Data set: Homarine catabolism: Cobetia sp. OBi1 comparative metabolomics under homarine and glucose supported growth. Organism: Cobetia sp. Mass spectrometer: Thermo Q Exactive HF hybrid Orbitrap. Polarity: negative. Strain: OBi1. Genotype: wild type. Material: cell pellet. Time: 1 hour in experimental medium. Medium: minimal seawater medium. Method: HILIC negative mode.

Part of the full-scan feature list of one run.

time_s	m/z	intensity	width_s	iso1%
1086	93.019	3.4e4	10	-
1086	102.019	3.2e4	62	-
1087	98.966	1.1e5	21	-
1087	227.138	3.7e4	41	-
1087	171.019	3.2e4	40	-
1088	61.027	4.2e4	15	-
1089	61.115	1.4e5	13	-
1089	215.010	8.9e4	71	-
1089	143.071	3.0e4	18	-
1089	169.098	3.0e4	30	-
1090	61.001	2.0e5	5	-
1090	214.080	1.7e5	64	-
1090	145.097	9.7e4	25	-
1090	143.107	8.9e4	282	-
1091	133.059	7.7e4	10	-
1091	137.046	6.6e4	9	-
1091	135.067	5.8e4	19	-
1091	178.062	5.7e4	17	-
1091	142.040	5.1e4	25	-
1091	119.035	4.1e4	37	-
1091	168.041	3.6e4	29	-
1091	172.051	3.0e4	9	-
1091	63.961	3.0e4	23	-
1092	140.046	9.3e4	26	-
1092	89.013	8.5e4	14	-
1092	166.061	8.5e4	26	-
1092	94.040	3.6e4	19	-
1093	134.035	2.9e5	58	-
1093	124.051	2.7e5	30	-
1093	86.024	2.7e5	41	-
1093	118.040	2.6e5	26	-
1093	66.009	2.4e5	5	-
1093	157.051	2.4e5	14	-
1093	133.051	2.1e5	30	-
1093	90.009	2.0e5	5	-
1093	93.008	1.9e5	25	-
1093	147.067	1.9e5	14	-
1093	186.078	1.7e5	24	-
1093	76.987	1.6e5	5	-
1093	65.997	1.6e5	20	-
1093	111.019	1.5e5	85	-
1093	149.046	1.5e5	26	-
1093	69.008	1.4e5	24	-
1093	76.003	1.2e5	20	-
1093	144.056	1.1e5	6	-
1093	84.019	1.1e5	18	-
1093	161.046	1.1e5	26	-
1093	146.072	1.1e5	26	-
1093	187.062	1.0e5	6	-
1093	173.046	1.0e5	13	-
1093	96.056	1.0e5	17	-
1093	134.071	9.7e4	25	-
1093	202.073	9.2e4	18	-
1093	100.003	9.0e4	257	-
1093	173.083	8.9e4	31	-
1093	133.040	8.6e4	18	-
1093	108.056	8.2e4	26	-
1093	138.030	8.2e4	6	-
1093	98.035	8.1e4	5	-
1093	150.030	8.0e4	18	-
1093	216.089	7.9e4	13	-
1093	108.039	7.6e4	13	-
1093	135.055	7.4e4	27	-
1093	94.004	7.2e4	13	-
1093	174.067	6.2e4	24	-
1093	104.024	6.2e4	18	-
1093	146.054	6.1e4	5	-
1093	135.030	5.9e4	13	-
1093	120.019	5.8e4	30	-
1093	185.083	5.7e4	25	-
1093	119.060	5.7e4	15	-
1093	151.050	5.3e4	7	-
1093	174.078	5.2e4	17	-
1093	200.094	5.1e4	22	-
1093	205.073	5.1e4	14	-
1093	147.030	4.9e4	17	-
1093	151.062	4.8e4	17	-
1093	123.030	4.8e4	5	-
1093	183.067	4.7e4	27	-
1093	135.019	4.6e4	13	-
1093	162.078	4.6e4	19	-
1093	158.035	4.3e4	20	-
1093	115.029	4.1e4	28	-
1093	149.035	4.1e4	16	-
1093	167.057	4.1e4	8	-
1093	97.003	4.0e4	28	-
1093	176.046	4.0e4	25	-
1093	132.019	4.0e4	10	-
1093	143.035	3.8e4	12	-
1093	162.030	3.8e4	18	-
1093	79.029	3.8e4	24	-
1093	200.057	3.7e4	34	-
1093	169.051	3.7e4	25	-
1093	243.100	3.7e4	26	-
1093	196.062	3.7e4	78	-
1093	165.041	3.6e4	32	-
1093	180.077	3.6e4	24	-
1093	93.020	3.5e4	22	-
1093	158.072	3.2e4	21	-
1093	100.998	3.1e4	14	-
1093	199.073	3.0e4	14	-
1093	96.044	3.0e4	32	-
1093	203.057	2.9e4	27	-
1094	161.082	6.0e4	23	-
1094	228.089	5.4e4	6	-
1094	241.085	3.7e4	19	-
1095	61.036	5.1e4	32	-
1098	61.009	3.9e4	58	-
1098	206.163	3.1e4	76	-
1099	74.993	1.6e5	244	-
1099	61.017	3.5e4	18	-
1099	224.930	3.3e4	102	-
1100	137.035	1.3e5	44	-
1100	191.093	5.0e4	26	-
1100	212.132	4.4e4	47	-
1100	199.062	4.0e4	29	-
1100	176.082	3.9e4	41	-
1100	168.077	3.0e4	19	-
1101	93.045	3.5e4	54	-
1102	235.121	3.0e4	36	-
1104	98.966	2.1e5	14	-
1104	147.056	3.0e4	24	-
1104	148.062	2.9e4	15	-
1105	146.045	1.7e5	5	-
1105	158.934	4.5e4	7	-
1105	132.867	4.5e4	4	-
1105	156.996	3.3e4	12	-
1106	141.066	2.4e5	5	-
1106	267.072	2.1e5	4	-
1106	80.916	1.4e5	5	-
1106	136.891	1.2e5	6	-
1106	208.934	1.1e5	6	-
1106	78.918	1.1e5	5	-
1106	127.896	5.6e4	43	-
1106	210.931	4.5e4	6	-
1106	272.883	3.8e4	9	-
1109	61.027	3.4e4	20	-
1109	61.017	3.3e4	16	-
1110	98.966	2.1e5	3	-
1111	96.976	2.7e5	15	-
1111	90.970	2.6e5	57	-
1111	125.899	1.2e5	45	-
1112	157.011	7.4e4	33	-
1114	214.081	9.9e4	7	-
1114	227.141	3.4e4	25	-
1120	392.864	3.3e4	19	-
1121	122.035	2.5e5	19	7
1121	107.037	3.6e4	13	-
1124	98.966	1.4e5	7	-
1125	61.002	1.0e5	12	-
1125	61.027	3.1e4	19	-
1126	96.976	2.6e5	12	-
1126	74.993	1.7e5	19	-
1127	221.154	3.1e4	45	-
1128	61.998	6.7e4	16	-
1131	267.072	1.5e5	6	-
1131	134.894	1.4e5	6	-
1131	61.027	3.4e4	16	-
1131	93.019	3.0e4	15	-
1133	61.017	5.1e4	9	-
1135	98.966	2.9e5	10	-
1135	123.901	2.6e5	81	-
1135	141.066	1.6e5	4	-
1135	146.045	1.6e5	4	-
1135	267.072	1.3e5	4	-
1135	78.918	7.4e4	9	-
1135	208.934	7.2e4	4	-
1135	210.932	3.2e4	5	-
1136	182.109	3.2e4	26	-
1137	173.104	2.9e5	27	-
1137	245.087	4.4e4	30	-
1137	187.070	3.2e4	31	-
1138	195.086	4.7e4	21	-
1138	61.027	3.6e4	9	-
1139	131.082	5.5e4	23	-
1140	311.059	3.1e4	24	-
1141	138.093	1.1e5	29	-
1143	205.094	1.0e5	27	-
1144	98.966	1.1e5	19	-
1147	122.035	2.8e5	15	-
1153	93.019	9.5e4	3	-
1153	61.008	3.5e4	25	-
1154	210.059	1.7e5	25	17
1154	112.985	1.1e5	162	-
1154	158.046	7.2e4	5	-
1154	200.057	4.3e4	9	-
1154	196.062	3.4e4	40	-
1154	135.038	3.4e4	18	-
1154	172.051	3.1e4	17	-
1154	237.090	3.0e4	5	-
1154	115.029	3.0e4	21	-
1155	212.131	3.8e4	45	-
1156	212.019	4.4e4	14	-
1157	127.050	8.0e4	14	-
1157	99.055	3.0e4	24	-
1159	61.027	4.1e4	74	-
1159	227.142	3.3e4	17	-
1159	125.023	3.1e4	22	-
1160	112.998	2.7e5	132	-
1160	227.146	3.8e4	48	-
1160	128.009	3.7e4	34	-
1161	93.019	6.1e4	6	-
1161	230.105	3.6e4	14	-
1162	96.976	2.6e5	14	-
1162	61.009	3.5e4	28	-
1163	66.009	2.5e5	14	-
1163	120.030	3.3e4	14	-
1166	214.081	1.5e5	21	-
1166	145.014	3.9e4	25	-
1169	125.899	8.6e4	57	-
1170	188.093	3.2e4	7	-
1170	140.993	3.2e4	82	-
1170	199.073	3.0e4	8	-
1173	61.001	1.4e5	5	-
1173	93.019	3.6e4	5	-
1174	158.072	3.7e4	25	-
1174	172.051	3.0e4	5	-
1174	174.962	3.0e4	21	-
1175	108.019	1.8e5	28	-
1176	132.029	3.4e4	53	-
1178	100.003	8.5e4	74	-
1179	61.998	7.8e4	8	-
1180	61.017	6.1e4	7	-
1183	122.035	2.5e5	5	-
1183	146.045	9.1e4	5	-
1183	141.066	9.1e4	5	-
1183	99.925	5.6e4	4	-
1186	90.970	2.9e5	57	-
1188	96.987	3.2e4	26	-
1188	129.018	2.9e4	48	-
1189	98.966	8.0e4	5	-
1190	96.976	2.7e5	4	-
1194	96.976	2.5e5	6	-
1195	61.004	3.5e4	22	-
1195	207.088	3.2e4	14	-
1195	169.051	3.1e4	80	-
1195	143.045	3.0e4	17	-
1196	158.072	3.7e4	14	-
1197	156.041	3.0e4	14	-
1198	224.915	2.9e4	43	-
1200	121.029	1.6e5	131	-
1200	117.019	7.9e4	14	-
1201	96.976	2.6e5	4	-
1202	74.993	2.2e5	95	-
1202	133.040	1.1e5	24	-
1203	130.040	2.9e5	55	8
1203	90.009	2.5e5	34	-
1203	119.024	1.4e5	7	-
1203	212.017	4.7e4	61	-
1203	61.017	4.5e4	36	-
1203	241.085	3.2e4	37	-
1205	96.976	2.7e5	4	-
1205	212.132	3.7e4	21	-
1205	156.996	2.9e4	60	-
1206	80.024	3.6e4	24	-
1207	135.055	8.8e4	28	-
1207	155.035	3.8e4	28	-
1208	96.976	2.5e5	9	-
1208	98.966	9.9e4	13	-
1208	125.899	7.1e4	43	-
1208	227.148	3.5e4	36	-
1208	195.906	3.2e4	7	-
1211	87.008	2.1e5	229	-
1211	61.008	4.3e4	37	-
1211	255.100	3.0e4	68	-
1212	137.071	3.2e4	36	-
1214	113.035	1.8e5	195	-
1214	93.019	3.2e4	9	-
1215	93.045	3.9e4	73	-
1216	61.001	2.5e5	16	-
1218	98.966	8.0e4	11	-
1218	212.134	3.2e4	11	-
1223	80.024	4.6e4	21	-
1224	68.024	9.0e4	11	-
1224	212.130	5.7e4	10	-
1224	206.163	4.0e4	11	-
1224	215.068	3.7e4	46	-
1224	198.023	3.7e4	3	-
1224	108.032	3.3e4	100	-
1224	63.961	3.1e4	5	-
1225	210.059	2.6e5	18	-
1225	93.020	1.2e5	9	-
1225	211.277	5.3e4	29	-
1225	120.031	4.3e4	6	-
1225	171.019	4.3e4	16	-
1225	94.994	3.8e4	30	-
1225	272.922	3.6e4	12	-
1226	98.966	1.1e5	46	-
1226	107.037	6.8e4	15	-
1226	212.017	6.2e4	16	-
1226	227.150	4.8e4	21	-
1226	211.073	4.3e4	10	-
1226	229.084	4.1e4	13	-
1226	207.088	3.7e4	31	-
1226	146.045	3.7e4	11	-
1226	122.071	3.3e4	10	-
1226	286.923	3.1e4	20	-
1226	61.006	3.0e4	7	-
1227	110.043	1.1e5	48	-
1227	135.030	8.8e4	8	-
1227	157.011	8.7e4	109	-
1227	61.017	6.5e4	30	-
1227	61.027	4.8e4	99	-
1227	234.100	4.4e4	8	-
1227	218.068	3.7e4	41	-
1227	310.878	3.5e4	78	-
1228	112.985	1.4e5	144	-
1228	94.004	1.3e5	8	-
1228	138.030	1.1e5	24	-
1228	168.041	5.3e4	8	-
1228	84.044	4.7e4	15	-
1228	334.896	3.9e4	49	-
1228	151.070	3.5e4	7	-
1228	255.100	3.4e4	13	-
1228	240.089	3.2e4	20	-
1229	76.003	2.3e5	12	-
1229	117.020	4.1e4	10	-
1230	227.148	3.7e4	7	-
1231	66.017	3.7e4	30	-
1231	239.105	3.6e4	6	-
1231	143.045	3.2e4	29	-
1231	112.051	3.1e4	29	-
1231	139.062	3.1e4	17	-
1232	101.023	2.1e5	93	-
1232	268.925	3.3e4	97	-
1233	129.018	3.1e4	30	-
1234	128.009	5.2e4	26	-
1235	87.044	1.6e5	62	-
1235	328.878	4.4e4	18	-
1235	140.993	3.4e4	42	-
1237	228.089	8.7e4	7	-
1237	212.132	5.6e4	38	-
1237	155.035	4.5e4	47	-
1237	145.040	3.7e4	17	-
1239	61.009	4.3e4	26	-
1239	182.955	3.1e4	9	-
1240	79.029	6.9e4	22	-
1240	83.032	4.2e4	31	-
1240	249.970	3.2e4	14	-
1241	212.019	4.2e4	8	-
1242	153.066	3.5e4	66	-
1242	336.899	3.2e4	58	-
1242	172.070	3.1e4	23	-
1243	180.041	3.4e4	42	-
1243	63.961	2.9e4	11	-
1244	93.019	6.6e4	6	-
1244	220.084	4.3e4	70	-
1244	160.070	4.1e4	31	-
1244	240.089	3.8e4	20	-
1244	174.041	3.5e4	10	-
1244	211.062	3.4e4	26	-
1244	156.996	3.3e4	17	-
1244	119.048	3.2e4	13	-
1244	230.068	3.1e4	20	-
1244	164.057	3.0e4	18	-
1245	108.039	9.8e4	21	-
1245	123.030	5.2e4	20	-
1245	226.073	3.8e4	48	-
1245	124.039	3.4e4	17	-
1246	121.040	2.9e5	20	-
1246	76.003	2.7e5	16	-
1246	111.019	2.3e5	43	-
1246	140.046	1.9e5	22	-
1246	116.024	1.8e5	27	-
1246	94.004	1.0e5	19	-
1246	117.020	1.0e5	4	-
1246	160.062	1.0e5	18	-
1246	137.046	9.7e4	25	-
1246	151.062	9.2e4	18	-
1246	158.046	8.6e4	46	-
1246	180.077	7.2e4	11	-
1246	135.067	7.1e4	25	-
1246	147.030	6.9e4	14	-
1246	142.040	6.7e4	26	-
1246	225.089	6.4e4	25	-
1246	183.067	6.3e4	33	-
1246	132.019	6.3e4	23	-
1246	176.057	6.2e4	7	-
1246	162.078	6.1e4	16	-
1246	239.105	4.9e4	6	-
1246	232.084	4.8e4	15	-
1246	148.062	4.6e4	11	-
1246	237.089	4.3e4	12	-
1246	123.067	4.0e4	19	-
1246	194.057	3.9e4	17	-
1246	119.043	3.9e4	5	-
1246	109.003	3.9e4	32	-
1246	199.073	3.6e4	48	-
1246	242.105	3.5e4	42	-
1246	234.100	3.4e4	11	-
1246	189.041	3.4e4	14	-
1246	163.051	3.1e4	21	-
1247	94.029	1.4e5	49	-
1247	89.013	1.3e5	40	-
1247	134.071	1.1e5	41	-
1247	108.056	1.1e5	18	-
1247	204.089	5.7e4	22	-
1247	255.100	4.4e4	19	-
1247	151.070	4.2e4	11	-
1247	170.046	3.8e4	26	-
